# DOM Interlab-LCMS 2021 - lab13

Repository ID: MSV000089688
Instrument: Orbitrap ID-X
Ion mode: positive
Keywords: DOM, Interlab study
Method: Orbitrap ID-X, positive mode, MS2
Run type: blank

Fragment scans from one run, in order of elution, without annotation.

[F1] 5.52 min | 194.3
58.1 24
71.0 4
71.0 5
84.1 3
102.1 5
107.1 4
107.2 11
109.1 4
110.1 5
112.1 16
112.1 6
112.1 6
130.1 4
130.1 27
135.2 92
149.2 7
173.5 6
194.3 100

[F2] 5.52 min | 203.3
55.1 17
71.1 13
76.1 4
76.1 16
83.2 18
85.0 4
121.2 100
125.2 5
158.2 4
170.8 3
173.5 7
203.3 92

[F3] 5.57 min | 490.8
87.1 31
89.1 68
103.1 100
131.2 8
133.2 53
134.2 4
147.2 11
163.3 5
173.5 14
175.3 9
177.3 18
191.3 6
221.4 6
235.4 10
449.8 5
473.7 58
474.7 17
490.8 18

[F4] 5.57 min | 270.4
67.5 3
69.7 3
73.2 3
98.7 4
103.0 3
131.4 3
158.2 3
173.0 3
173.5 11
182.5 3
188.1 7
196.3 21
210.3 4
212.3 3
214.3 83
251.5 3
270.4 100
270.5 4

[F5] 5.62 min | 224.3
58.1 17
60.1 8
79.1 18
86.1 16
91.1 11
93.2 57
114.1 52
121.2 25
126.2 18
132.1 24
142.1 15
155.1 10
160.1 25
165.2 40
168.3 91
183.2 9
224.4 100
224.4 39

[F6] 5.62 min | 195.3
61.9 7
72.0 12
72.0 22
73.0 36
89.1 78
91.0 20
110.1 32
113.1 20
114.1 100
132.1 21
133.2 23
136.2 22
138.2 18
154.1 11
173.5 15
195.3 38
195.3 9
195.3 26

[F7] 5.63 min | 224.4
58.1 18
60.1 9
79.1 17
86.1 10
91.1 12
93.2 65
114.1 46
121.2 26
126.2 14
132.1 23
142.1 15
155.1 9
160.1 24
165.2 39
168.3 71
183.2 8
224.4 100
224.4 32

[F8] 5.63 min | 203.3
55.1 16
71.1 12
76.1 17
83.2 20
121.2 100
203.3 99

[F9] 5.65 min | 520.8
87.1 9
89.1 100
90.2 5
131.2 4
133.2 89
134.2 7
173.5 5
177.3 26
221.4 5
283.5 4
459.7 4
503.8 59
504.8 27
520.8 22

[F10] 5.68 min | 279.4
149.2 6
172.1 5
173.5 2
201.2 12
216.1 7
216.2 2
219.3 37
220.3 1
279.4 100

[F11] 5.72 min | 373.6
62.6 3
69.1 4
114.2 60
132.2 5
173.5 9
173.5 15
175.5 4
189.5 3
195.7 4
223.2 4
228.4 100
229.4 8
257.6 4
336.8 4
355.6 17
356.6 5
363.6 4
373.6 17

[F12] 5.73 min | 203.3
55.1 19
71.1 13
76.1 15
83.2 19
121.2 100
203.3 94

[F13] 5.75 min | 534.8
87.1 23
89.1 58
91.4 4
103.1 100
103.2 4
104.1 7
121.2 5
131.2 13
133.2 54
147.2 11
173.5 26
175.3 6
177.3 16
221.4 6
235.4 5
517.8 43
518.8 21
534.8 27

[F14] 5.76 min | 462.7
77.1 9
81.2 4
95.1 24
118.1 6
121.2 8
145.2 26
147.2 100
150.6 4
165.2 6
173.5 23
173.5 8
189.3 10
191.3 31
235.3 5
368.7 4
403.4 5
409.6 37
410.6 8

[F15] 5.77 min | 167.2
57.0 8
85.0 100
103.1 22
121.1 10
126.1 11
144.1 9

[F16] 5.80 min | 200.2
56.0 47
73.0 8
91.0 7
92.1 5
97.1 8
108.1 5
114.1 5
115.1 100
118.1 6
126.1 6
129.1 8
136.1 20
138.1 30
147.1 5
154.1 20
159.1 25
173.5 7
177.1 12

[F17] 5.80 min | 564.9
87.1 10
89.1 100
90.2 5
131.2 5
133.2 85
134.2 6
173.5 7
175.3 3
177.3 26
221.4 6
309.5 3
547.9 54
548.9 24
564.9 27

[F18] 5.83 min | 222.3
58.1 42
59.1 7
91.1 26
107.2 7
112.1 9
118.2 9
119.2 48
130.1 7
135.2 29
140.1 4
156.9 4
158.1 8
159.1 4
163.2 17
173.5 10
173.5 4
178.3 36
222.3 100

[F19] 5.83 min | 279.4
81.1 15
85.0 24
96.7 14
146.9 16
148.4 15
149.2 17
172.1 59
173.5 20
174.4 14
182.4 16
194.1 30
200.4 17
202.2 18
216.1 84
217.2 34
219.3 50
220.3 100
235.2 25

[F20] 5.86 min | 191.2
59.1 5
59.7 4
59.8 4
60.2 4
65.1 4
71.6 4
71.7 4
77.4 4
106.1 100
119.2 5
129.4 4
150.1 17
150.2 8
168.1 15
173.5 16
183.8 5
191.3 7

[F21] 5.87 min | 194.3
58.1 28
71.0 4
102.1 4
107.2 13
110.1 8
112.1 10
112.1 4
120.2 4
130.1 6
130.1 21
130.2 5
135.2 100
148.2 5
149.2 8
153.2 7
173.5 8
176.2 4
194.3 99

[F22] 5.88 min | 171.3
53.7 5
54.2 5
55.1 23
72.1 94
83.2 25
85.9 4
89.0 5
89.2 60
97.1 7
118.2 4
126.1 8
130.2 5
130.3 5
133.9 5
148.2 6
149.1 10
171.2 4
171.3 100

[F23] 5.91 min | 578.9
87.1 23
89.1 67
103.1 100
103.2 6
131.2 8
133.2 51
145.3 5
147.2 10
173.5 35
175.3 7
177.3 16
191.3 6
207.3 5
235.4 9
301.4 11
561.9 46
562.9 22
578.9 43

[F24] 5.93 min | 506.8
77.1 14
92.2 4
95.1 27
106.0 3
121.2 7
125.0 4
137.6 3
145.2 24
147.2 100
148.2 4
165.2 3
172.6 4
173.5 12
189.3 12
191.3 21
235.3 5
453.7 26
454.7 7

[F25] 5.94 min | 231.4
54.5 5
57.1 11
58.2 5
63.0 5
64.7 6
65.1 6
71.9 6
85.0 7
106.1 100
115.2 12
139.8 6
150.1 71
168.1 11
173.5 11
231.3 12

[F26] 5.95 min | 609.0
87.1 13
89.1 100
90.2 4
131.2 4
133.2 83
134.2 4
173.5 7
175.3 4
177.3 26
178.3 3
221.4 7
283.5 4
309.5 3
591.9 57
593.0 21
609.0 34

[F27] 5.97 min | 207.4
57.0 3
73.1 4
85.0 100
103.1 20
121.1 8
126.1 21
144.1 18

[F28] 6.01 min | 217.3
55.1 25
83.1 36
85.1 10
89.1 6
101.2 15
111.2 56
115.1 28
129.2 19
133.1 6
155.2 100
173.3 76
173.5 8
173.5 13
177.1 31
195.2 16
199.3 7
217.3 81
217.4 10

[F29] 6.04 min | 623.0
87.1 27
89.1 74
103.1 100
121.2 5
131.2 14
133.2 59
147.2 13
173.5 13
173.5 22
177.3 20
191.3 8
207.3 6
221.4 5
235.4 11
323.5 5
605.9 53
606.9 19
623.0 50

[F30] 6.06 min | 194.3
58.1 24
71.0 3
71.0 7
84.1 4
102.1 8
107.1 5
107.2 13
110.1 6
112.1 12
112.1 4
112.1 6
130.1 25
132.8 3
135.2 90
149.2 6
173.5 5
182.5 3
194.3 100

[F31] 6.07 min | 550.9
77.1 12
95.1 30
118.1 11
121.2 11
145.2 22
147.2 100
148.2 4
165.2 9
173.5 10
173.5 17
189.3 12
191.3 25
235.3 12
408.5 3
497.8 30
498.8 16
539.8 4
550.9 5

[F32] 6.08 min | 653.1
87.1 19
89.1 100
90.2 3
131.2 7
133.2 91
134.2 5
173.5 10
175.3 5
177.3 27
221.4 7
283.5 4
309.5 3
353.6 3
636.0 60
637.0 20
653.1 43

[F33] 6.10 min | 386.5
74.1 5
76.9 4
80.4 4
89.1 7
92.9 4
95.2 5
162.3 5
173.5 21
204.3 14
209.4 4
246.2 5
268.4 6
289.2 5
326.5 7
327.5 27
328.5 8
368.5 5
386.5 100

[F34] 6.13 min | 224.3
58.1 13
60.1 6
73.0 6
79.1 17
91.1 11
93.2 60
95.1 5
114.1 48
119.2 4
121.2 22
132.1 24
142.1 16
155.1 13
156.1 4
160.1 25
165.2 38
183.2 10
224.4 100

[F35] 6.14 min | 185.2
57.0 5
85.0 100
103.1 23
117.1 5
118.1 11
121.1 4
121.1 7
126.1 8
144.1 15
162.2 5
173.5 6

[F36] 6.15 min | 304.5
82.1 12
105.1 7
108.2 3
150.2 7
182.3 100
183.3 4
304.5 78

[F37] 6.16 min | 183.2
57.0 20
60.0 13
73.0 13
91.0 6
95.2 7
98.1 5
101.1 9
114.1 100
119.1 35
123.2 7
132.1 18
142.1 15
142.1 17
160.1 7
165.3 5
173.5 16
183.3 4
183.4 8

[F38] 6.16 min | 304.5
82.1 26
83.2 12
91.1 4
105.1 8
106.1 10
108.2 6
119.2 3
122.2 4
137.2 5
150.2 8
151.2 7
152.2 5
171.3 4
182.3 80
183.1 4
183.3 100
184.3 90

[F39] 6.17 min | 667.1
80.5 5
87.1 27
89.1 61
98.9 5
103.1 100
131.2 8
133.2 65
147.2 16
173.5 12
173.5 30
174.1 5
177.3 19
221.4 7
235.4 8
283.5 6
650.0 39
651.0 12
667.1 49

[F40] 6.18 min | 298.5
86.1 6
126.2 9
168.3 100
173.5 11
224.4 39
229.2 5
298.5 57

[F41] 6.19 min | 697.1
87.1 18
89.1 100
90.2 3
131.2 7
133.2 84
134.2 5
173.5 4
175.3 5
177.3 26
221.4 5
283.5 4
353.6 4
680.1 43
681.1 19
697.1 30

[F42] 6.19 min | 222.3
58.1 51
59.1 6
91.1 29
112.1 19
116.2 4
118.2 8
119.2 43
135.2 33
140.1 5
140.1 12
141.1 6
158.1 5
163.2 21
173.5 8
178.3 28
222.3 100
222.4 10
222.4 6

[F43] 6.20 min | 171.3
54.3 4
55.1 24
60.1 4
60.5 4
65.5 4
72.1 73
83.2 19
89.0 8
89.2 52
91.0 4
97.1 6
107.1 4
112.2 4
130.1 7
131.1 10
138.3 4
149.1 6
171.3 100

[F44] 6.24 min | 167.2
57.0 8
85.0 100
103.1 21
121.1 11
126.1 13
144.1 8

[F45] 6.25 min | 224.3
58.1 14
60.1 8
73.0 6
79.1 18
91.1 12
93.2 65
95.1 5
114.1 51
119.2 6
121.2 26
132.1 25
142.1 16
155.1 11
156.1 5
160.1 26
165.2 41
183.2 10
224.4 100

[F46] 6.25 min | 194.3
58.1 23
71.0 3
71.0 6
84.1 3
89.1 4
102.1 9
107.2 12
110.1 4
112.1 10
112.1 6
112.1 3
130.1 25
135.2 99
141.4 3
149.2 4
173.5 4
194.3 100

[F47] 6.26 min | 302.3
76.7 4
132.6 5
143.0 5
173.5 20
194.1 5
209.1 5
223.2 4
238.1 11
241.2 47
243.2 6
256.2 6
259.2 54
261.2 5
264.2 100
265.2 10
279.3 9
281.2 5
282.3 31

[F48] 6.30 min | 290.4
68.1 4
105.1 9
108.2 5
136.2 48
168.3 100
169.3 4
173.5 3
290.4 31

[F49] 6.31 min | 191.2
54.1 5
54.1 6
79.0 6
85.0 6
90.3 6
92.3 5
106.1 100
116.3 5
150.1 34
168.1 6
173.5 10

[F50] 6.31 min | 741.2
87.1 18
89.1 100
90.2 6
130.2 5
131.2 9
133.2 92
134.2 5
173.5 5
173.5 11
175.3 4
177.3 26
178.3 3
221.4 5
306.6 3
309.5 3
724.2 47
725.2 23
741.2 40

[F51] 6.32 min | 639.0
77.1 13
95.1 27
118.1 10
119.1 3
121.2 8
145.2 19
147.2 100
165.2 10
173.5 15
189.3 15
191.3 30
235.3 13
279.4 3
323.5 5
585.9 25
586.9 9
639.0 16

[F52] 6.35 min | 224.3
58.1 14
60.1 7
73.0 6
79.1 18
91.1 11
93.2 62
95.1 6
114.1 46
119.2 5
121.2 24
132.1 20
142.1 16
155.1 11
156.1 3
160.1 24
165.2 39
183.2 11
224.4 100

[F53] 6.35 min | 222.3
58.1 47
59.1 7
64.9 4
91.1 27
112.1 14
118.2 11
119.2 42
135.2 35
140.1 7
140.1 11
141.1 4
158.1 6
163.2 28
173.5 5
178.3 32
222.3 100
222.4 8
222.4 6

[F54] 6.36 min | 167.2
57.0 8
85.0 100
103.1 25
121.1 11
126.1 12
144.1 8

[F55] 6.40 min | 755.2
87.1 13
89.1 27
103.1 48
129.2 7
133.2 39
154.1 7
173.5 100
177.3 14
192.5 9
206.6 9
242.0 9
309.8 9
356.4 9
406.3 10
561.1 10
738.1 28
739.2 22
755.2 42

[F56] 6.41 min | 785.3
87.1 14
89.1 77
117.2 4
131.2 9
133.2 100
134.2 5
173.5 14
173.5 11
175.3 6
177.3 30
206.1 4
221.4 8
284.8 5
397.6 5
703.5 5
768.2 37
769.2 33
785.3 48

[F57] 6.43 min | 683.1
95.1 30
117.2 6
118.1 11
121.2 9
133.2 3
145.2 16
147.2 100
148.2 5
165.2 6
173.5 22
173.5 7
189.3 9
191.3 29
235.3 11
486.4 3
630.0 18
631.0 7
683.1 15

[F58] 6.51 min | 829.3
89.1 62
133.2 100
134.4 7
173.5 43
177.3 27
204.7 8
221.4 10
223.1 7
262.5 7
279.4 7
308.7 8
308.7 9
441.7 8
498.6 9
741.9 9
812.3 22
813.3 39
829.3 27

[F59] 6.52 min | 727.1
89.1 4
95.1 30
102.0 4
118.1 11
121.2 10
122.8 4
145.2 20
147.2 100
165.2 6
173.5 37
189.3 10
191.3 34
235.3 17
279.4 4
367.5 4
674.1 13
675.1 9
727.2 14

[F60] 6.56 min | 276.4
59.3 6
79.3 7
86.2 9
114.1 7
163.2 18
171.1 12
173.5 9
189.1 10
194.1 43
202.3 12
212.2 15
212.2 7
216.3 9
231.3 36
234.3 19
235.2 6
248.4 10
276.4 100
